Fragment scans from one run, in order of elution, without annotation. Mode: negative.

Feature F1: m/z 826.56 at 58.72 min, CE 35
764.33	11
765.70	17
766.31	100
767.34	32
778.75	3
779.94	3

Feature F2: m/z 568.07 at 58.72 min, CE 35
207.06	16
218.93	4
304.08	11
322.81	5
324.98	5
347.85	100
348.82	5
432.83	4
484.70	4
498.83	5
500.84	11
508.75	7
511.03	3
522.07	3

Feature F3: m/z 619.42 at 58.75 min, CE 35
274.69	21
371.13	17
462.20	20
464.97	27
483.59	16
534.92	18
549.76	79
550.86	83
551.75	69
552.75	56
571.69	28
572.78	30
573.80	100
600.44	24

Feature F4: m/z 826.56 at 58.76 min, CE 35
758.47	3
764.48	14
766.30	100
767.33	36
778.67	5
779.73	3
781.12	2

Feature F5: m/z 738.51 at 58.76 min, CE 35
279.12	100
280.32	12
476.37	12
482.38	7
500.25	15
518.27	10
627.14	9
650.23	61
651.29	25
652.34	13
692.18	12
718.16	22
718.87	8
719.62	9

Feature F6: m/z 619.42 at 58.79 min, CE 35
351.22	20
354.09	13
398.98	13
447.06	17
462.95	33
483.76	17
529.82	13
549.95	30
550.77	100
551.69	41
552.37	33
571.76	21
573.06	49
573.98	67

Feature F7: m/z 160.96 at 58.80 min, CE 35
97.03	4
105.11	5
112.69	2
114.80	2
116.12	3
124.96	53
125.93	8
129.87	4
132.92	1
160.91	100

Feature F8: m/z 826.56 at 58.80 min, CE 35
756.23	3
764.33	15
766.24	100
767.39	29
779.11	3
779.87	3
780.82	3

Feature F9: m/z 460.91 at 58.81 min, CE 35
161.02	4
218.84	12
392.88	3
402.84	100
403.90	15
414.01	3
414.75	5
415.84	6

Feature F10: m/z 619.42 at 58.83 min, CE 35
352.80	23
354.96	26
433.22	23
462.78	43
464.82	74
482.78	25
549.66	90
550.66	76
551.84	100
552.78	35
572.87	44
573.62	78
574.58	61
576.48	30

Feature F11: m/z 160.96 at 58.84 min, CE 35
84.93	6
100.81	3
112.98	2
114.14	3
116.92	8
124.91	41
125.93	2
131.10	2
131.73	3
134.21	3
141.95	5
160.87	100

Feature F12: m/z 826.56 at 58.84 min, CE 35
758.28	4
764.29	11
766.24	100
767.35	30
778.57	3
780.04	2

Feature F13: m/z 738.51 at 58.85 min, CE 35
279.20	100
280.25	14
476.20	14
500.23	18
501.14	12
518.23	13
607.05	11
627.10	13
633.12	10
650.20	84
651.13	35
692.28	19
718.26	25
719.33	17

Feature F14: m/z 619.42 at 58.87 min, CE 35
350.27	24
352.94	36
463.87	18
464.77	26
482.74	19
528.93	18
549.65	24
550.58	43
551.92	53
552.78	27
557.23	20
571.72	22
572.63	39
573.70	100

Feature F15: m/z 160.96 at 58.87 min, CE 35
112.88	2
116.11	6
116.89	2
124.90	36
130.88	2
143.01	3
160.93	100

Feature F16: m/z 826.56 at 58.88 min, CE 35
758.63	4
764.39	11
766.22	100
767.31	31
769.93	4
777.83	3
780.18	2

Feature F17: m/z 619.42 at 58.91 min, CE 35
350.41	28
353.00	38
400.01	20
462.90	46
464.89	51
466.77	35
549.92	26
550.65	66
551.77	27
552.59	68
572.81	100
573.70	75
575.83	28
599.14	38

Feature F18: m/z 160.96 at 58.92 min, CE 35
72.88	4
83.05	2
89.08	2
92.82	2
114.27	4
115.20	3
116.79	5
125.01	76
125.77	2
130.86	5
142.92	2
160.94	100

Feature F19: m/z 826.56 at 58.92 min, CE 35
757.47	2
764.29	14
765.27	5
766.37	100
767.41	42
769.94	2
778.51	4
780.43	2

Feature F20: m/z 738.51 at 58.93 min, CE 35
279.30	100
280.41	11
476.25	13
518.30	7
607.26	6
626.99	14
628.03	10
650.17	31
651.27	14
652.21	6
668.69	5
693.12	11
718.40	15
719.25	6

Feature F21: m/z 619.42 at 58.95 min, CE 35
350.17	28
352.96	28
355.13	23
464.95	25
482.71	21
485.01	21
549.95	34
550.75	80
551.88	69
552.75	36
571.62	37
572.64	80
573.77	100
574.63	51

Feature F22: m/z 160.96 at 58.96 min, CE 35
88.86	2
113.19	2
114.59	2
116.98	4
118.08	2
124.90	37
125.95	4
130.64	5
132.92	7
143.10	4
160.89	100

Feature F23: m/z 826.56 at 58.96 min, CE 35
757.20	2
764.23	18
765.42	7
766.33	100
767.34	32
769.93	3
778.16	3
780.02	2

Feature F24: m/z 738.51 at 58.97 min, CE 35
279.23	100
280.29	15
476.21	14
518.35	5
650.14	13
651.21	5
668.64	11
669.59	5
670.52	5
691.43	5
692.20	4
693.03	9
694.28	5
718.19	8

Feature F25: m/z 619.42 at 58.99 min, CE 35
352.91	12
458.31	11
463.80	14
464.76	18
466.79	9
483.58	29
549.93	32
550.73	100
551.88	46
552.82	17
571.85	39
572.83	52
573.78	91
601.63	13

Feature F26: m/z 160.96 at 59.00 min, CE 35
70.95	3
84.97	5
89.24	4
92.78	2
99.12	3
101.08	2
113.28	4
113.91	3
116.03	3
116.96	4
124.92	48
126.01	5
130.84	2
160.92	100

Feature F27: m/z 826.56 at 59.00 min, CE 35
758.50	2
764.30	13
766.29	100
767.34	27

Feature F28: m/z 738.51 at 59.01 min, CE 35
279.20	100
280.29	17
476.23	25
627.09	20
628.21	4
650.18	22
651.23	5
652.39	6
668.83	12
669.70	8
670.51	8
691.09	7
693.37	6
718.49	4

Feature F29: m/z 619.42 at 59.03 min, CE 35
350.25	16
437.95	13
462.82	15
465.18	18
483.56	17
549.81	34
550.59	46
551.51	38
552.65	15
572.51	38
573.50	100
574.65	36
600.89	14
601.93	15

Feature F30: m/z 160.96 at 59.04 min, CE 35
70.95	3
86.80	2
88.94	4
94.02	3
113.09	7
116.85	10
124.87	58
130.91	4
160.97	100

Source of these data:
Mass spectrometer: Thermo Scientific LTQ FT
Repository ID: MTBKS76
